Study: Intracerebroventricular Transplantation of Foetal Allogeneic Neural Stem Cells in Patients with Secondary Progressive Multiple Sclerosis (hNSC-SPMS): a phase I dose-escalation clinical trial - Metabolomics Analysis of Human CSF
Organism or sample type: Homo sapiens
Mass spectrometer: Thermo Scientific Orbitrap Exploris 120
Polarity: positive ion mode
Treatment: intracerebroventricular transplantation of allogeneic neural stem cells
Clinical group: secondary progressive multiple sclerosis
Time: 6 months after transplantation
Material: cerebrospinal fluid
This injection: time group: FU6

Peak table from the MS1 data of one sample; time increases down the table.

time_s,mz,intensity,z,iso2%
55,121.0649,3.7e5,1,-
55,74.0600,3.1e5,-,-
55,359.3157,2.7e5,-,-
55,136.0758,1.4e5,-,-
55,224.0632,1.3e5,-,-
55,99.0138,1.2e5,-,-
55,117.0548,1.1e5,-,-
55,135.0030,9.1e4,-,-
55,299.0618,8.6e4,-,-
55,99.0443,6.5e4,-,-
55,76.0393,5.3e4,-,-
55,143.9590,5.2e4,-,-
55,272.0200,4.5e4,-,-
55,83.0856,3.8e4,-,-
55,172.0968,3.6e4,-,-
56,261.0581,3.6e5,1,-
56,162.0761,2.2e5,-,-
56,116.0708,1.7e5,-,-
56,184.0580,1.5e5,-,-
56,114.0551,1.2e5,-,-
56,268.1040,8.5e4,-,-
56,123.0442,5.3e4,-,-
56,120.0657,3.8e4,-,-
56,132.0656,1.0e5,-,-
56,154.0475,8.6e4,-,-
56,171.1128,6.6e4,-,-
56,298.0815,6.6e4,-,-
56,279.2319,4.0e4,-,-
56,389.1119,1.4e5,-,-
56,448.2906,1.2e5,1,-
56,353.2663,8.0e4,-,-
56,341.2687,8.0e4,-,-
56,90.0085,5.7e4,-,-
56,205.0641,4.1e5,-,-
56,181.0529,2.8e5,-,-
56,229.0319,6.2e4,-,-
56,86.0602,5.3e4,-,-
57,126.9717,1.7e5,-,-
57,87.0442,4.9e4,-,-
57,213.0369,4.1e4,-,-
57,305.0980,4.4e5,1,-
57,327.0799,2.4e5,1,-
57,83.5359,8.1e4,-,-
57,191.0550,6.7e4,-,-
57,109.5154,4.5e4,-,-
57,225.0429,3.9e4,-,-
57,148.0605,8.9e4,-,-
57,373.1044,4.6e4,-,-
57,170.9816,1.3e5,-,-
57,142.9665,1.2e5,-,-
58,190.9875,2.2e5,-,-
58,135.0805,4.4e4,-,-
58,108.5177,1.0e5,-,-
58,333.2910,4.5e4,-,-
58,90.0084,7.9e4,-,-
58,555.1764,7.4e4,-,-
59,214.0035,9.8e4,-,-
59,595.1559,5.1e4,-,-
59,99.0138,1.4e5,-,-
60,120.0809,2.4e5,1,-
60,283.2632,1.6e5,-,-
60,195.0876,7.8e4,-,-
60,300.2614,4.1e4,-,-
60,90.0084,8.0e4,-,-
60,86.0966,5.2e5,-,-
61,374.0977,5.8e4,-,-
61,110.5218,4.3e4,-,-
61,466.8175,3.7e4,-,-
61,112.5197,4.1e4,-,-
61,90.0551,7.5e4,-,-
62,594.1583,7.7e4,-,-
62,99.0138,1.3e5,-,-
62,101.5089,1.0e5,-,-
62,391.0912,1.0e5,-,-
62,155.0028,3.8e4,-,-
62,90.0084,8.1e4,-,-
63,99.0138,1.3e5,-,-
63,480.1573,8.1e4,-,-
63,375.1146,4.3e4,-,-
64,110.5219,6.7e4,-,-
64,244.9981,1.1e5,-,-
64,203.9716,6.0e4,-,-
64,112.5194,4.3e4,-,-
64,255.2319,1.8e5,-,-
64,272.2301,5.7e4,-,-
64,221.9821,5.0e4,-,-
64,281.0511,4.0e4,-,-
64,99.0138,1.5e5,-,-
64,630.1920,4.4e4,-,-
65,153.0659,2.6e5,-,-
65,284.2665,4.2e4,-,-
65,448.1168,3.6e4,-,-
65,257.1132,3.6e4,-,-
65,168.0631,4.3e4,-,-
66,129.0660,7.8e4,-,-
66,110.5218,5.1e4,-,-
67,464.1305,2.9e5,-,-
67,465.1271,1.9e5,-,-
67,91.0060,1.8e5,-,-
67,90.0085,7.9e4,-,-
67,434.1407,4.5e4,-,-
67,203.0080,4.0e4,-,-
67,81.5206,3.8e5,-,-
67,429.0887,5.3e4,-,-
67,234.9770,3.9e4,-,-
67,217.9566,2.8e5,-,-
67,250.9907,8.6e4,-,-
67,230.9884,4.8e4,-,-
68,167.0554,1.8e5,-,-
68,233.9799,6.3e4,-,-
68,176.0318,5.1e4,-,-
68,189.9617,9.4e4,-,-
68,329.1596,5.3e5,-,-
68,209.9641,1.1e5,-,-
68,204.0267,1.1e5,-,-
68,230.9848,6.3e4,-,-
68,194.0424,5.9e4,-,-
68,250.0506,5.2e4,-,-
69,100.0113,6.4e5,-,-
69,91.5048,1.4e5,-,-
69,204.9852,1.2e5,-,-
69,447.1003,3.7e4,-,-
69,101.0103,3.7e4,-,-
69,99.0138,1.6e5,-,-
69,194.9406,3.8e4,-,-
69,117.0547,9.4e4,-,-
69,207.9723,7.3e4,-,-
69,233.9835,5.5e4,-,-
69,111.0393,3.9e4,-,-
69,112.5279,6.9e4,-,-
69,235.9673,4.1e4,-,-
69,222.9958,4.1e4,-,-
70,149.0449,1.0e5,-,-
70,99.0138,1.5e5,-,-
70,117.0547,7.2e4,-,-
70,446.1197,1.9e5,-,-
70,266.8835,8.7e4,-,-
70,154.9669,5.6e4,-,-
70,116.0528,2.1e5,-,-
70,184.4854,3.7e4,-,-
71,113.9639,4.0e5,-,-
71,178.9907,4.9e4,-,-
71,113.5280,4.8e4,-,-
72,112.5198,4.6e4,-,-
72,88.0043,4.1e4,-,-
72,110.5218,6.6e4,-,-
72,629.1956,6.1e4,-,-
72,100.5129,4.8e4,-,-
72,99.0138,1.4e5,-,-
72,467.8014,6.7e4,-,-
72,466.1272,5.2e4,-,-
72,234.9470,3.7e4,-,-
72,554.1762,1.6e5,-,-
72,83.0376,7.1e4,-,-
73,273.0969,9.3e4,-,-
73,361.2222,2.2e5,-,-
74,131.9743,1.0e5,-,-
74,110.5219,5.7e4,-,-
74,155.0028,4.2e4,-,-
74,556.1726,5.3e4,1,-
75,90.5071,4.0e5,-,-
75,100.0141,1.1e5,-,-
75,101.0599,4.3e4,-,-
76,110.5417,4.4e4,-,-
76,90.0084,8.2e4,-,-
76,119.5280,7.4e4,-,-
77,117.0548,9.6e4,-,-
77,169.9976,3.6e4,-,-
77,195.9934,9.1e4,-,-
77,259.1540,4.6e4,-,-
77,224.0670,5.0e4,-,-
78,225.0604,8.3e4,-,-
78,125.9864,7.8e4,-,-
78,145.0353,4.1e4,-,-
78,90.0084,9.2e4,-,-
78,110.5218,6.0e4,-,-
79,88.0758,4.8e4,-,-
79,171.9930,5.2e5,1,-
79,745.1545,3.8e4,-,-
80,128.9044,4.4e4,-,-
80,223.9884,2.0e5,-,-
81,91.0276,8.0e4,-,-
81,130.0081,6.9e4,-,-
81,110.5218,5.5e4,-,-
81,71.0290,6.5e4,-,-
81,161.9696,4.4e4,-,-
81,84.0809,1.1e5,-,-
82,99.0139,1.7e5,-,-
82,367.1500,1.3e5,-,-
83,239.2369,8.2e4,-,-
83,485.8121,6.8e4,-,-
83,176.0134,8.5e4,-,-
83,262.0921,9.7e4,-,-
83,360.3190,6.8e4,-,-
84,70.0125,1.6e5,-,-
84,114.0735,1.2e5,-,-
84,101.0118,5.1e4,-,-
84,156.9660,2.0e5,-,-
84,99.5313,1.4e5,-,-
84,79.0179,2.7e5,-,-
84,200.9723,1.7e5,-,-
84,90.0085,8.6e4,-,-
84,158.0029,3.7e5,-,-
84,110.5219,5.0e4,-,-
84,174.9766,4.6e4,-,-
84,291.3781,3.7e4,-,-
85,175.0899,5.6e4,-,-
85,213.0758,4.5e4,-,-
85,87.0806,2.1e5,-,-
85,341.3051,9.2e4,-,-
85,120.0890,4.8e4,-,-
85,120.0237,5.4e4,-,-
85,88.0232,5.2e4,-,-
86,148.0185,5.2e4,-,-
86,87.0041,1.6e5,-,-
86,148.9770,3.7e5,-,-
86,281.2475,7.5e4,-,-
86,182.9617,3.7e4,-,-
87,186.9809,8.8e4,-,-
87,259.4019,4.5e4,-,-
87,99.0139,1.5e5,-,-
88,149.9529,1.2e5,-,-
88,189.9590,4.0e4,-,-
88,126.0551,9.4e4,-,-
88,112.5197,4.0e4,-,-
88,143.0396,8.9e4,-,-
88,90.0084,6.3e4,-,-
89,120.0809,2.8e5,-,-
89,99.0138,1.4e5,-,-
89,167.9634,5.2e4,-,-
90,78.9990,5.6e4,-,-
90,157.0858,3.9e4,-,-
90,110.5219,5.8e4,-,-
91,99.0138,1.4e5,-,-
91,101.0963,1.3e5,-,-
91,159.9647,9.7e4,-,-
91,90.0085,7.2e4,-,-
92,155.1067,3.6e4,-,-
92,299.0793,4.9e4,-,-
93,99.0139,1.5e5,-,-
93,151.9497,7.4e4,-,-
93,98.0138,2.0e5,-,-
93,90.0084,7.2e4,-,-
93,159.0651,4.3e4,-,-
93,252.8861,3.8e4,-,-
94,153.9485,4.8e4,-,-
94,130.9665,3.6e5,-,-
94,182.9851,3.4e5,-,-
94,255.3755,8.4e4,-,-
94,90.0084,7.8e4,-,-
95,110.5219,5.3e4,-,-
95,254.9492,4.0e4,-,-
96,110.5217,4.3e4,-,-
96,292.3757,1.2e5,-,-
96,174.1277,6.4e4,-,-
97,441.1886,4.0e4,-,-
97,90.0085,6.7e4,-,-
97,177.9671,4.9e4,-,-
98,96.9611,3.9e4,-,-
98,299.2581,1.8e5,-,-
99,265.2526,4.4e4,-,-
99,702.2140,3.6e4,-,-
100,110.5216,3.9e4,-,-
101,115.0391,9.3e4,-,-
101,85.0285,4.0e4,-,-
101,176.9719,6.5e5,-,-
101,303.8838,2.2e5,-,-
101,114.9717,1.9e5,-,-
101,103.0392,1.6e5,-,-
101,275.8888,1.3e5,-,-
101,236.9387,6.9e4,-,-
101,129.0547,6.4e4,-,-
101,163.9402,4.2e4,-,-
102,110.5219,5.2e4,-,-
102,204.9668,1.4e5,-,-
102,187.9596,5.1e4,-,-
103,343.2115,2.8e5,-,-
103,267.2683,3.6e4,-,-
103,99.0138,1.3e5,-,-
103,405.2385,1.2e5,1,-
103,184.9609,7.6e4,-,-
103,194.1176,1.5e5,-,-
104,173.0807,4.7e4,-,-
104,120.5258,4.2e4,-,-
104,247.1666,1.4e5,-,-
104,173.0784,6.3e4,-,-
104,148.9584,3.7e4,-,-
105,252.0727,3.0e5,-,-
105,220.1180,1.8e5,-,-
105,406.0970,1.0e5,-,-
105,242.0998,3.9e4,-,-
105,110.5218,5.6e4,-,-
106,232.1544,1.2e5,-,-
106,200.0715,5.5e4,-,-
106,219.1068,5.9e5,-,-
106,140.0683,3.7e5,-,-
106,149.9560,3.0e5,-,-
106,308.1527,9.3e4,-,-
106,297.9995,8.5e4,-,-
106,159.0258,6.4e4,-,-
106,166.0863,5.6e4,-,-
106,182.0691,5.6e4,-,-
106,156.0422,5.4e4,-,-
106,210.1126,4.7e4,-,-
106,365.1935,4.6e4,-,-
106,174.0292,4.6e4,-,-
106,325.9945,4.3e4,-,-
106,217.1046,2.1e5,-,-
106,173.1285,9.7e4,-,-
106,195.1228,7.0e4,-,-
106,110.5218,6.5e4,-,-
106,247.1289,2.6e5,-,-
106,99.0139,1.4e5,-,-
106,229.1546,5.6e4,-,-
106,411.0937,4.5e4,-,-
106,174.1125,3.7e4,-,-
107,199.9879,4.0e5,1,-
107,136.1121,1.1e5,-,-
107,261.1309,3.9e5,-,-
107,239.1489,2.4e5,-,-
107,123.9645,7.0e4,-,-
107,146.1176,4.0e4,-,-
107,152.1070,2.3e5,-,-
107,159.0916,9.8e4,-,-
107,752.8045,8.5e4,-,-
107,754.9458,6.8e4,-,-
107,486.1125,4.5e4,-,-
107,261.1445,1.9e5,-,-
107,880.4359,1.6e5,-,-
107,880.6031,1.6e5,-,-
107,121.9663,1.3e5,-,-
107,115.9643,1.2e5,-,-
107,146.0601,7.3e4,-,-
107,192.9762,6.8e4,-,-
107,880.2688,6.2e4,-,-
107,115.0755,5.7e4,-,-
107,117.9597,5.0e4,-,-
107,561.1280,5.0e4,-,-
107,116.9621,4.6e4,-,-
107,157.9885,4.5e4,-,-
107,172.1332,4.3e4,-,-
107,257.1471,4.3e4,-,-
107,158.9860,3.9e4,-,-
107,171.1128,3.6e4,-,-
108,195.1128,5.3e5,-,-
108,305.1571,3.1e5,-,-
108,154.9903,2.5e5,-,-
108,283.1751,1.8e5,-,-
108,244.1544,1.5e5,-,-
108,300.2017,1.5e5,-,-
108,190.9793,1.2e5,-,-
108,110.5218,1.0e5,-,-
108,209.1648,9.6e4,-,-
108,197.1285,7.2e4,-,-
108,227.9828,6.6e4,-,-
108,83.0604,5.9e4,-,-
108,229.1367,4.8e4,-,-
108,155.0703,4.6e4,-,-
108,259.0138,4.1e4,-,-
108,103.9557,3.8e4,-,-
108,182.0811,3.7e4,-,-
108,303.9993,1.2e5,-,-
108,158.0965,1.1e5,-,-
108,295.1288,1.0e5,-,-
108,158.1176,9.1e4,-,-
108,327.2013,8.9e4,-,-
108,227.1252,6.4e4,-,-
108,163.0341,6.3e4,-,-
108,187.0964,4.4e4,-,-
108,246.1700,2.7e5,-,-
108,183.0992,2.6e5,-,-
108,349.1833,2.2e5,-,-
108,344.2279,2.0e5,-,-
108,150.1278,8.8e4,-,-
108,143.1067,6.7e4,-,-
108,201.1106,3.6e4,-,-
109,247.1441,5.3e5,-,-
109,744.5894,1.7e5,-,-
109,744.6802,1.4e5,-,-
109,172.0403,1.3e5,-,-
109,110.5218,1.1e5,-,-
109,818.8478,1.0e5,-,-
109,836.0442,7.0e5,-,-
109,955.2643,6.9e5,1,-
109,835.9819,6.2e5,1,-
109,955.1927,6.2e5,-,-
109,835.7323,6.1e5,-,-
109,955.1212,6.0e5,-,-
109,835.7948,5.8e5,-,-
109,786.8662,5.6e5,1,-
109,955.0499,5.4e5,-,-
109,890.5142,5.1e5,-,-
109,954.9786,4.8e5,2,-
109,786.8068,4.8e5,-,-
109,786.7482,4.6e5,-,-
109,834.9836,4.1e5,-,-
109,834.8580,3.7e5,-,-
109,954.1937,3.7e5,-,-
109,834.7940,3.7e5,-,-
109,891.8463,3.6e5,-,-
